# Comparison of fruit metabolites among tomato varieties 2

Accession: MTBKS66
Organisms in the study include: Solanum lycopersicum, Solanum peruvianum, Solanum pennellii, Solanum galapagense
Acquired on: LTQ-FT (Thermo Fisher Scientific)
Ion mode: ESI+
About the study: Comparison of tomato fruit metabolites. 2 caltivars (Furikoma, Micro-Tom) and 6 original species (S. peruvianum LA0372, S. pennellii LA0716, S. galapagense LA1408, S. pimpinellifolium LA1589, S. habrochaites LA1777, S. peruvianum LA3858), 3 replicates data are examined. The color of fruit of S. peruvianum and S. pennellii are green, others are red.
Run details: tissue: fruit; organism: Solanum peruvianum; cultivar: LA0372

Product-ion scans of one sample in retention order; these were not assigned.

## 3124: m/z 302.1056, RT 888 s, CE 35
| m/z | rel. int. |
|---|---|
| 115.921 | 1 |
| 122.075 | 1 |
| 137.121 | 1 |
| 181.143 | 100 |
| 211.173 | 1 |
| 219.753 | 1 |
| 244.029 | 1 |
| 256.225 | 2 |
| 257.288 | 1 |
| 258.003 | 1 |
| 284.127 | 7 |
| 293.320 | 3 |

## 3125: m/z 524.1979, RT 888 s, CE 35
| m/z | rel. int. |
|---|---|
| 165.028 | 23 |
| 182.951 | 47 |
| 207.098 | 3 |
| 231.076 | 22 |
| 249.042 | 52 |
| 273.106 | 11 |
| 291.193 | 16 |
| 308.970 | 30 |
| 324.863 | 20 |
| 327.075 | 34 |
| 344.757 | 100 |
| 362.076 | 5 |
| 415.336 | 3 |
| 485.422 | 3 |
| 487.491 | 4 |
| 488.670 | 20 |
| 489.358 | 3 |
| 506.123 | 4 |

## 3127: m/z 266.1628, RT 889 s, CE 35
| m/z | rel. int. |
|---|---|
| 123.129 | 1 |
| 159.107 | 3 |
| 177.132 | 2 |
| 222.123 | 17 |
| 223.108 | 2 |
| 238.033 | 1 |
| 248.119 | 10 |
| 249.188 | 3 |
| 257.725 | 100 |

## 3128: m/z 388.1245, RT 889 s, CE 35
| m/z | rel. int. |
|---|---|
| 120.097 | 30 |
| 208.093 | 1 |
| 212.029 | 60 |
| 226.097 | 4 |
| 239.958 | 1 |
| 240.991 | 2 |
| 268.190 | 4 |
| 268.990 | 2 |
| 278.100 | 21 |
| 296.114 | 100 |
| 299.180 | 2 |
| 331.237 | 2 |
| 343.209 | 2 |
| 352.208 | 8 |
| 361.960 | 1 |
| 369.954 | 88 |
| 371.154 | 11 |
| 379.371 | 4 |

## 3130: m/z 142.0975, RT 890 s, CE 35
| m/z | rel. int. |
|---|---|
| 96.127 | 7 |
| 98.091 | 100 |
| 101.052 | 4 |
| 112.102 | 3 |
| 113.039 | 2 |
| 113.933 | 23 |
| 124.014 | 40 |
| 125.103 | 13 |
| 132.955 | 7 |

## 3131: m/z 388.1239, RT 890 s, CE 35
| m/z | rel. int. |
|---|---|
| 120.072 | 47 |
| 208.002 | 2 |
| 212.127 | 51 |
| 226.228 | 3 |
| 240.133 | 2 |
| 249.085 | 2 |
| 267.993 | 4 |
| 269.135 | 3 |
| 278.093 | 19 |
| 296.068 | 100 |
| 298.221 | 1 |
| 331.309 | 2 |
| 342.023 | 5 |
| 352.218 | 3 |
| 369.981 | 88 |
| 371.010 | 8 |
| 377.391 | 2 |
| 378.767 | 2 |

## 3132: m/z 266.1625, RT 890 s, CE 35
| m/z | rel. int. |
|---|---|
| 123.164 | 1 |
| 159.148 | 3 |
| 177.156 | 1 |
| 184.170 | 1 |
| 222.104 | 18 |
| 223.177 | 2 |
| 238.042 | 1 |
| 248.154 | 7 |
| 249.166 | 2 |
| 257.715 | 100 |

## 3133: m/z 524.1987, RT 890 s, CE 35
| m/z | rel. int. |
|---|---|
| 165.133 | 8 |
| 182.975 | 11 |
| 230.982 | 3 |
| 249.071 | 8 |
| 273.043 | 4 |
| 291.024 | 6 |
| 309.179 | 31 |
| 324.954 | 6 |
| 327.008 | 100 |
| 344.751 | 25 |
| 362.107 | 4 |
| 428.215 | 3 |
| 443.047 | 3 |
| 471.094 | 6 |
| 486.776 | 3 |
| 487.958 | 9 |
| 488.755 | 57 |
| 506.341 | 8 |

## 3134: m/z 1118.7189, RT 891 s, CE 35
| m/z | rel. int. |
|---|---|
| 449.187 | 32 |
| 487.254 | 100 |
| 775.901 | 89 |

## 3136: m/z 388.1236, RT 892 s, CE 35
| m/z | rel. int. |
|---|---|
| 131.160 | 3 |
| 212.023 | 48 |
| 225.937 | 5 |
| 269.213 | 3 |
| 278.100 | 22 |
| 296.134 | 100 |
| 307.261 | 2 |
| 330.318 | 2 |
| 331.287 | 2 |
| 344.383 | 2 |
| 352.277 | 5 |
| 361.651 | 3 |
| 364.216 | 3 |
| 369.377 | 6 |
| 369.997 | 77 |
| 371.061 | 15 |
| 375.731 | 2 |
| 379.167 | 3 |

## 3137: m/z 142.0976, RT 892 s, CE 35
| m/z | rel. int. |
|---|---|
| 54.992 | 1 |
| 71.885 | 2 |
| 86.021 | 2 |
| 98.061 | 100 |
| 100.094 | 14 |
| 101.058 | 3 |
| 114.028 | 32 |
| 114.929 | 3 |
| 124.132 | 36 |
| 125.136 | 16 |
| 133.158 | 4 |

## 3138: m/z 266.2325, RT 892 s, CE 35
| m/z | rel. int. |
|---|---|
| 123.080 | 10 |
| 159.127 | 5 |
| 165.139 | 4 |
| 166.173 | 1 |
| 177.106 | 4 |
| 184.063 | 12 |
| 184.869 | 1 |
| 202.124 | 6 |
| 222.142 | 100 |
| 223.130 | 13 |
| 231.185 | 2 |
| 238.131 | 12 |
| 239.182 | 1 |
| 248.163 | 17 |
| 249.219 | 16 |
| 258.814 | 3 |

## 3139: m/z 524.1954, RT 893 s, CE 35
| m/z | rel. int. |
|---|---|
| 165.077 | 9 |
| 183.122 | 8 |
| 230.961 | 3 |
| 249.181 | 3 |
| 291.079 | 8 |
| 309.091 | 32 |
| 310.330 | 2 |
| 324.731 | 3 |
| 327.016 | 100 |
| 344.802 | 13 |
| 404.015 | 2 |
| 443.146 | 5 |
| 450.430 | 1 |
| 471.038 | 6 |
| 488.144 | 20 |
| 489.002 | 45 |
| 506.278 | 11 |
| 507.233 | 2 |

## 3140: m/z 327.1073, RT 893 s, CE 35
| m/z | rel. int. |
|---|---|
| 97.124 | 27 |
| 123.136 | 10 |
| 127.084 | 15 |
| 145.033 | 17 |
| 165.104 | 79 |
| 175.065 | 14 |
| 182.985 | 8 |
| 215.093 | 4 |
| 233.040 | 7 |
| 251.014 | 85 |
| 263.031 | 4 |
| 270.173 | 11 |
| 281.053 | 5 |
| 282.966 | 11 |
| 284.050 | 18 |
| 290.989 | 6 |
| 309.073 | 100 |
| 318.046 | 9 |

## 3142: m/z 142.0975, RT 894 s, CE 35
| m/z | rel. int. |
|---|---|
| 98.055 | 100 |
| 100.066 | 9 |
| 112.106 | 1 |
| 114.098 | 14 |
| 115.067 | 2 |
| 124.078 | 64 |
| 125.048 | 19 |
| 139.067 | 4 |

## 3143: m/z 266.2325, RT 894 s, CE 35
| m/z | rel. int. |
|---|---|
| 123.157 | 4 |
| 164.999 | 2 |
| 222.163 | 14 |
| 223.161 | 2 |
| 238.058 | 2 |
| 248.186 | 3 |
| 249.200 | 4 |
| 257.731 | 100 |

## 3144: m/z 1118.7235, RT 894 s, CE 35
| m/z | rel. int. |
|---|---|
| 584.027 | 72 |
| 743.457 | 45 |
| 822.429 | 86 |
| 928.203 | 100 |

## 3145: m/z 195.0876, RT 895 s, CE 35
| m/z | rel. int. |
|---|---|
| 89.121 | 4 |
| 138.106 | 100 |
| 154.086 | 5 |
| 162.956 | 1 |
| 177.087 | 5 |

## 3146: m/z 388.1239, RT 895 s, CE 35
| m/z | rel. int. |
|---|---|
| 120.162 | 33 |
| 156.969 | 9 |
| 212.087 | 32 |
| 226.066 | 11 |
| 239.213 | 8 |
| 257.174 | 10 |
| 268.798 | 6 |
| 272.071 | 8 |
| 278.038 | 16 |
| 296.195 | 90 |
| 307.046 | 10 |
| 331.725 | 7 |
| 339.799 | 11 |
| 352.257 | 9 |
| 356.721 | 12 |
| 370.065 | 100 |
| 371.055 | 11 |
| 379.306 | 49 |

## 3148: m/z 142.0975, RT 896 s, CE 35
| m/z | rel. int. |
|---|---|
| 58.083 | 2 |
| 81.040 | 2 |
| 98.046 | 100 |
| 100.139 | 9 |
| 101.060 | 3 |
| 114.039 | 22 |

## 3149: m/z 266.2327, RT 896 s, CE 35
| m/z | rel. int. |
|---|---|
| 123.058 | 20 |
| 165.091 | 10 |
| 184.136 | 9 |
| 201.967 | 1 |
| 222.230 | 15 |
| 223.171 | 2 |
| 237.934 | 3 |
| 248.149 | 4 |
| 249.101 | 5 |
| 257.760 | 100 |

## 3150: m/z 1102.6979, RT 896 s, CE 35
| m/z | rel. int. |
|---|---|
| 339.095 | 8 |
| 485.266 | 19 |
| 486.297 | 18 |
| 487.261 | 5 |
| 504.329 | 6 |
| 607.240 | 6 |
| 608.321 | 8 |
| 647.301 | 15 |
| 648.371 | 23 |
| 665.239 | 68 |
| 666.296 | 100 |
| 746.006 | 4 |
| 892.302 | 6 |
| 893.171 | 7 |
| 989.530 | 6 |
| 1043.949 | 12 |
| 1044.552 | 15 |
| 1084.488 | 38 |

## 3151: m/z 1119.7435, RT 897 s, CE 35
| m/z | rel. int. |
|---|---|
| 649.485 | 45 |
| 724.240 | 100 |
| 957.402 | 17 |
| 1101.116 | 39 |

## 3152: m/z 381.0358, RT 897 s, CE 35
| m/z | rel. int. |
|---|---|
| 312.007 | 31 |
| 312.998 | 100 |
| 363.128 | 2 |

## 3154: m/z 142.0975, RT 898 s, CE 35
| m/z | rel. int. |
|---|---|
| 60.047 | 14 |
| 69.051 | 2 |
| 86.032 | 2 |
| 98.064 | 100 |
| 101.062 | 4 |
| 107.069 | 3 |
| 114.047 | 21 |
| 115.033 | 4 |
| 124.161 | 65 |
| 125.159 | 26 |
| 133.107 | 8 |

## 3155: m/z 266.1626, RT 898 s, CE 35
| m/z | rel. int. |
|---|---|
| 123.083 | 100 |
| 137.160 | 4 |
| 163.155 | 1 |
| 165.142 | 50 |
| 166.103 | 1 |
| 176.965 | 3 |
| 184.220 | 51 |
| 202.157 | 2 |
| 222.125 | 38 |
| 223.249 | 3 |
| 230.089 | 1 |
| 230.952 | 3 |
| 238.016 | 5 |
| 248.200 | 11 |
| 249.196 | 16 |
| 258.266 | 17 |

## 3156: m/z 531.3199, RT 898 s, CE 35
| m/z | rel. int. |
|---|---|
| 165.070 | 3 |
| 177.099 | 1 |
| 222.140 | 41 |
| 236.149 | 4 |
| 293.256 | 100 |
| 310.131 | 2 |
| 349.246 | 2 |
| 350.253 | 4 |
| 367.276 | 41 |
| 368.812 | 1 |
| 457.323 | 27 |
| 467.178 | 1 |
| 470.837 | 1 |
| 474.328 | 12 |
| 495.184 | 3 |
| 513.241 | 11 |
| 514.300 | 87 |
| 515.366 | 5 |

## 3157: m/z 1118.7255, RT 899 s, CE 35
| m/z | rel. int. |
|---|---|
| 372.130 | 59 |
| 682.565 | 50 |
| 1100.519 | 100 |

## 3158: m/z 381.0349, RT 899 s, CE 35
| m/z | rel. int. |
|---|---|
| 311.933 | 31 |
| 312.944 | 100 |

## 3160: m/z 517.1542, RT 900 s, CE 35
| m/z | rel. int. |
|---|---|
| 145.057 | 1 |
| 163.048 | 100 |
| 307.129 | 7 |
| 324.254 | 8 |
| 325.033 | 46 |
| 354.118 | 1 |
| 355.209 | 2 |
| 498.259 | 2 |
| 499.146 | 1 |
